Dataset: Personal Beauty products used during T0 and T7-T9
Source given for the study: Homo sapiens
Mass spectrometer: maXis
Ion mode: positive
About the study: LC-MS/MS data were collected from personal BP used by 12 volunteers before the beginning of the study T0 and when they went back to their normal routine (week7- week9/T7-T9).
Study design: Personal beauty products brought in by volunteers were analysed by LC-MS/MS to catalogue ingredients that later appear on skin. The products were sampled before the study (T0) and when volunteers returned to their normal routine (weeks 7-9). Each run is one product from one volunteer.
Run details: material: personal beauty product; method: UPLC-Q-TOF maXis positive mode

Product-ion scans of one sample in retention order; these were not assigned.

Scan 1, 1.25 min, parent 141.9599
peak_mz,relative abundance [%]
97.0310,90
102.0346,100
114.0799,44
125.0925,88

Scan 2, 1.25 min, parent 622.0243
peak_mz,relative abundance [%]
148.9866,61
168.1098,43
233.0753,49
267.9487,79
269.9472,64
270.9117,79
271.9302,82
286.8622,81
287.9440,45
299.1872,63
310.9927,61
311.9435,49
341.2230,30
351.9556,51
357.1963,78
374.4000,73
384.3159,100
419.8246,54
482.0028,30
484.0301,51
487.0219,42
528.9058,55
592.2873,19

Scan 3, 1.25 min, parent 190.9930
peak_mz,relative abundance [%]
106.9932,47
107.0858,59
125.9881,100
126.9694,61
138.9858,25
143.9964,82
144.9594,40
154.9736,39
162.0058,41
166.9801,40
167.9474,51
167.9757,52
168.9795,34
174.9834,28

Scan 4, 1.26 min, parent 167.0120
peak_mz,relative abundance [%]
84.9595,46
98.9516,55
99.0486,100
105.0303,61
111.0427,96
125.9834,22
126.0906,45
126.9582,29
131.0768,54
139.9812,29
143.9999,73
144.9621,82
152.0106,39
154.9661,56

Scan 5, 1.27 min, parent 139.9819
peak_mz,relative abundance [%]
75.0319,17
80.9474,34
84.9613,18
95.0845,24
98.9556,36
111.0427,29
111.0825,40
115.9710,23
116.9664,43
121.0654,34
121.9682,28
139.9830,100

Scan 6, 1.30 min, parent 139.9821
peak_mz,relative abundance [%]
84.9595,21
88.0211,35
98.9548,100
102.9711,40
116.9643,45
120.0155,38
120.9822,41
121.0675,60
139.9849,66

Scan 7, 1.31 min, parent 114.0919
peak_mz,relative abundance [%]
75.0267,56
114.0899,100

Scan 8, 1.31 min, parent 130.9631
peak_mz,relative abundance [%]
111.0217,100
113.0608,77
113.9645,78

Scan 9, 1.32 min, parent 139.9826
peak_mz,relative abundance [%]
81.0691,35
82.0367,47
95.0486,52
97.0270,64
97.0407,34
98.9536,33
98.9833,34
99.0644,48
112.0737,34
116.9650,83
117.9683,40
120.9844,54
121.9737,44
139.9821,100

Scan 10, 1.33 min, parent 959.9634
peak_mz,relative abundance [%]
246.9173,23
288.0013,19
383.4239,3
518.8091,32
521.8792,13
585.8266,3
652.9302,18
706.8391,23
718.5413,20
718.7332,23
777.8556,17
795.8505,17
806.5306,3
808.8696,21
889.8071,14
899.3264,14
922.0270,13
958.0184,22
959.9617,100

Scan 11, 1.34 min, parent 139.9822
peak_mz,relative abundance [%]
82.0313,38
98.0598,34
98.9556,48
98.9773,46
102.9684,25
116.9638,43
117.0181,51
121.9660,36
121.9902,22
139.9813,100

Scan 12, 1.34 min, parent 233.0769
peak_mz,relative abundance [%]
139.9859,85
147.0878,64
179.9435,53
186.9193,59
207.0264,91
208.9789,65
209.0680,100
211.1341,62
217.1442,83
226.0484,71

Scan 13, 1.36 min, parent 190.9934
peak_mz,relative abundance [%]
87.0446,48
125.0947,25
125.9847,33
131.9911,45
139.9802,30
143.9821,32
166.9827,58
167.9781,100
168.0015,20
168.9756,41
173.0297,29
173.1160,14
190.9965,39

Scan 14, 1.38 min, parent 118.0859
peak_mz,relative abundance [%]
110.8982,19
118.0865,100

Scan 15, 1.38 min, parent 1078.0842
peak_mz,relative abundance [%]
125.0280,8
147.9957,10
154.0937,11
157.0836,100
157.1391,4
158.0881,11
181.0813,15
295.1672,10
518.7050,9
555.4553,12
591.1507,13
596.0475,4
641.8579,8
658.6575,7
663.0269,9
718.1151,8
785.7375,6
944.0208,6
1022.9513,10
1026.8271,6
1052.8728,7

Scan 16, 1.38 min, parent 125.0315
peak_mz,relative abundance [%]
97.0094,34
101.0330,49
106.9418,100
107.0796,38
125.0302,43

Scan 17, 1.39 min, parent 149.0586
peak_mz,relative abundance [%]
99.9548,32
120.0329,51
130.9653,33
149.0569,100

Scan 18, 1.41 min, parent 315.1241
peak_mz,relative abundance [%]
95.0845,46
143.0746,40
146.0312,52
149.0552,100
227.0267,28
254.9345,41
257.2537,44
276.9027,36
312.9342,61

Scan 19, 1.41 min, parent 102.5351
peak_mz,relative abundance [%]
76.9485,34
78.8805,62
79.0166,65
88.0217,100
97.0270,62

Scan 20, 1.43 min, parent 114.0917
peak_mz,relative abundance [%]
97.8787,23
114.0906,100

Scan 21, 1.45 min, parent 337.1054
peak_mz,relative abundance [%]
156.1364,36
198.8789,36
222.8883,28
235.0431,26
296.9528,22
299.0943,36
302.6806,77
313.2087,23
320.2492,30
337.1015,100

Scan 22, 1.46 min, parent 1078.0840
peak_mz,relative abundance [%]
155.0230,6
156.0668,13
157.0444,15
157.0837,100
158.0865,19
159.0613,15
247.9305,12
411.9353,13
508.8235,15
531.5012,4
739.4960,18
744.8305,11
766.2063,13
788.9730,10
820.1658,16
921.9969,17
943.9903,12
963.7850,12
1040.9540,16
1055.9005,10
1056.9343,9
1067.9565,6

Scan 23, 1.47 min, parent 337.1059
peak_mz,relative abundance [%]
151.0977,9
159.0989,19
193.1980,2
197.9547,18
266.9046,18
271.0948,13
274.2330,17
284.0374,23
286.0612,13
292.8935,15
321.2888,15
333.0502,16
335.0704,8
337.1036,100

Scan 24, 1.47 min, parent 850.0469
peak_mz,relative abundance [%]
79.8991,30
234.9577,30
247.9304,30
248.9174,38
329.9736,31
330.9493,35
359.9404,20
409.9565,14
452.9499,32
523.9293,19
534.9209,27
539.3763,17
543.9429,20
581.9787,17
591.3343,16
636.9214,20
655.9815,19
664.1227,18
675.9741,39
751.3224,24
789.9782,17
800.0115,19
805.0576,17
807.9937,100
808.9937,21
809.0360,23
826.0573,26
850.0455,93

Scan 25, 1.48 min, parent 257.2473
peak_mz,relative abundance [%]
111.1139,58
130.0069,95
169.1630,65
187.1422,100
204.0651,76
205.1599,91
217.8272,50
217.9593,29
226.1470,74
241.1411,58
257.2433,97

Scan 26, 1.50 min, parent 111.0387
peak_mz,relative abundance [%]
88.0248,100
93.9307,38
96.0083,33
97.0329,35
99.0131,40
101.0309,38
108.0196,29
111.0385,40

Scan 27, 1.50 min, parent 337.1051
peak_mz,relative abundance [%]
89.0574,31
125.0346,28
140.9967,26
171.0661,31
211.1485,31
217.0504,32
227.0926,35
234.8997,17
270.9605,27
272.8815,25
287.1819,31
295.8984,19
335.2632,25
335.3470,31
337.1020,100

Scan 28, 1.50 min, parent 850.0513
peak_mz,relative abundance [%]
177.9834,14
186.1021,19
339.9533,29
368.9841,13
407.8338,22
411.9310,13
427.1060,17
450.9930,21
471.9645,13
491.1982,18
531.7759,13
536.8997,13
543.9451,18
579.9948,14
583.9705,16
595.1739,16
631.3794,16
646.0699,18
652.7927,19
655.9915,15
675.9769,19
678.0684,21
767.9843,22
807.8745,22
808.0024,100
808.1627,24
808.9993,18
810.0117,13

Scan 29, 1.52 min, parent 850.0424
peak_mz,relative abundance [%]
248.9110,10
256.9285,11
292.9206,14
294.9895,13
297.9366,15
319.9325,17
338.9351,11
342.9803,8
383.9650,10
431.9554,9
439.7121,19
471.9602,15
491.9828,11
502.9523,12
503.9560,14
523.9519,10
536.8951,14
539.7917,15
563.9786,10
564.9455,11
649.8045,13
673.3452,9
675.9835,29
693.9962,10
720.6474,16
807.9866,100
809.0179,20
850.0494,49

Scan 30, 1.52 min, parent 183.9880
peak_mz,relative abundance [%]
84.9668,30
85.0621,31
88.9317,17
97.9714,67
111.9684,24
113.9609,28
117.9813,33
125.9856,33
137.0589,26
141.9584,88
143.8365,22
143.9996,29
149.1005,37
155.1418,19
157.1365,33
159.9685,100
177.9834,23

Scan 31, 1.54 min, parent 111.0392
peak_mz,relative abundance [%]
79.0178,100
87.0058,80
91.0306,87
97.0329,78
99.0149,76
102.0325,68
105.0139,56

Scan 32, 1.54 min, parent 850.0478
peak_mz,relative abundance [%]
226.9967,12
234.9637,17
236.9639,16
245.9388,14
259.9486,17
348.9669,14
366.9744,11
412.9525,14
452.9329,12
471.9774,17
494.8089,13
523.9701,18
543.9683,14
552.0261,15
560.9739,12
561.7087,27
590.4063,10
640.6997,20
675.9744,17
676.9765,20
687.3923,23
723.0562,14
772.8400,9
807.9965,100
808.1005,11
808.9910,41
810.0117,14
850.0422,10

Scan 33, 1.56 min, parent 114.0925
peak_mz,relative abundance [%]
111.5355,41
114.0919,100

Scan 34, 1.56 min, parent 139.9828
peak_mz,relative abundance [%]
82.0313,21
95.0496,20
98.9536,20
98.9852,16
102.9704,17
115.9731,17
116.9600,6
120.9822,16
121.0303,16
121.0624,24
131.9499,21
131.9728,15
132.9497,19
139.9833,100

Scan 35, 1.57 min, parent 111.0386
peak_mz,relative abundance [%]
79.0219,79
87.0056,100
87.0668,30
90.0054,73
96.0094,46
99.0141,84

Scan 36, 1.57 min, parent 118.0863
peak_mz,relative abundance [%]
99.0050,18
118.0861,100

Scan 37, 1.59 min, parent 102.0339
peak_mz,relative abundance [%]
75.0474,48
79.0175,72
83.0120,78
84.9595,56
85.0273,36
88.0229,100
97.0272,87

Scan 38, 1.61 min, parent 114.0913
peak_mz,relative abundance [%]
88.0416,29
114.0925,100

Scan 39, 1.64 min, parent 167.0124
peak_mz,relative abundance [%]
80.9474,84
84.9576,84
102.9704,84
114.9712,69
125.9879,95
139.0771,64
144.9617,97
146.0408,90
149.9392,56
151.0959,100
152.9360,18

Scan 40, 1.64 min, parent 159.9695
peak_mz,relative abundance [%]
97.9673,56
97.9810,40
105.9716,29
113.9616,35
118.9442,59
119.9458,29
141.9592,100
143.0742,33
159.9733,40

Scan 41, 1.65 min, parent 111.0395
peak_mz,relative abundance [%]
87.0025,100
93.0695,21
93.9249,7
97.0290,25
98.9674,9
99.0123,68
108.9348,14
111.0364,29

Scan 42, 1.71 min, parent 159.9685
peak_mz,relative abundance [%]
97.0681,38
97.9702,50
97.9968,29
112.9910,51
125.9901,65
131.0017,59
131.9751,75
140.9566,52
141.9568,72
142.9557,39
159.9705,100

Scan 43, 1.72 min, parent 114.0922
peak_mz,relative abundance [%]
113.0206,39
114.0918,100

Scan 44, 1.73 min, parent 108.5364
peak_mz,relative abundance [%]
87.0057,40
89.5083,47
97.5133,13
98.5108,100

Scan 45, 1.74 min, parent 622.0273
peak_mz,relative abundance [%]
182.1047,34
186.0127,41
226.9160,34
228.9239,35
243.9462,52
278.9710,32
309.9663,30
329.0030,39
329.9593,31
337.7250,59
341.2303,22
350.0338,33
393.9550,24
419.9223,10
456.0015,32
477.0096,50
477.9865,26
478.9829,34
490.0801,40
558.0212,47
563.7039,37
579.5930,29
592.8293,10
616.8681,29
622.0232,100

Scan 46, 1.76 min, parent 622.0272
peak_mz,relative abundance [%]
232.9297,48
245.9530,88
252.9326,54
254.8458,71
261.0654,43
271.9401,72
274.9282,100
308.9592,93
311.9470,64
314.2053,49
331.9469,55
361.1862,36
372.9857,38
393.7657,38
401.0974,61
457.1442,80
475.9899,51
531.5104,58
533.7310,54
540.0000,48
558.0011,71
576.3193,59
587.2567,38
614.3723,9

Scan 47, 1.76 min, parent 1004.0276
peak_mz,relative abundance [%]
84.9064,26
256.7503,3
451.4790,30
455.4159,33
529.0566,28
545.9340,32
613.0574,26
656.8528,32
659.0812,23
687.2000,31
706.0943,11
724.7952,5
755.5190,19
790.9455,3
807.9089,26
842.8721,15
853.9260,25
857.8984,33
874.9968,24
938.0264,6
943.9896,100
944.0760,32
944.5158,26
945.0004,48
946.0142,18

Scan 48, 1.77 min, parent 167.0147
peak_mz,relative abundance [%]
84.9613,54
105.0323,45
121.0282,51
124.0828,83
125.9835,86
130.9607,33
143.9983,71
144.9617,100
148.9768,55
149.0399,68
149.0714,32
151.0167,55
156.9547,55
162.0032,43

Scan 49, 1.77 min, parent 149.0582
peak_mz,relative abundance [%]
87.0465,50
105.0384,100
118.0051,74
132.0093,47
149.0582,94

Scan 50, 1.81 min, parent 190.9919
peak_mz,relative abundance [%]
116.9665,27
121.9660,24
125.9656,26
139.9846,33
143.9987,27
148.9720,34
150.9658,17
161.0078,22
162.0083,40
167.9772,100
168.0015,44
168.9820,16
172.9538,28

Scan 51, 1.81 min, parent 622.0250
peak_mz,relative abundance [%]
140.0636,36
147.1529,5
287.9675,36
291.9383,44
330.9458,38
331.9664,26
333.4023,14
351.9741,31
355.4325,54
393.9746,37
478.7914,5
500.9483,39
527.9277,45
548.8128,30
559.0078,41
559.3086,29
599.4935,19
604.1901,25
622.0242,100
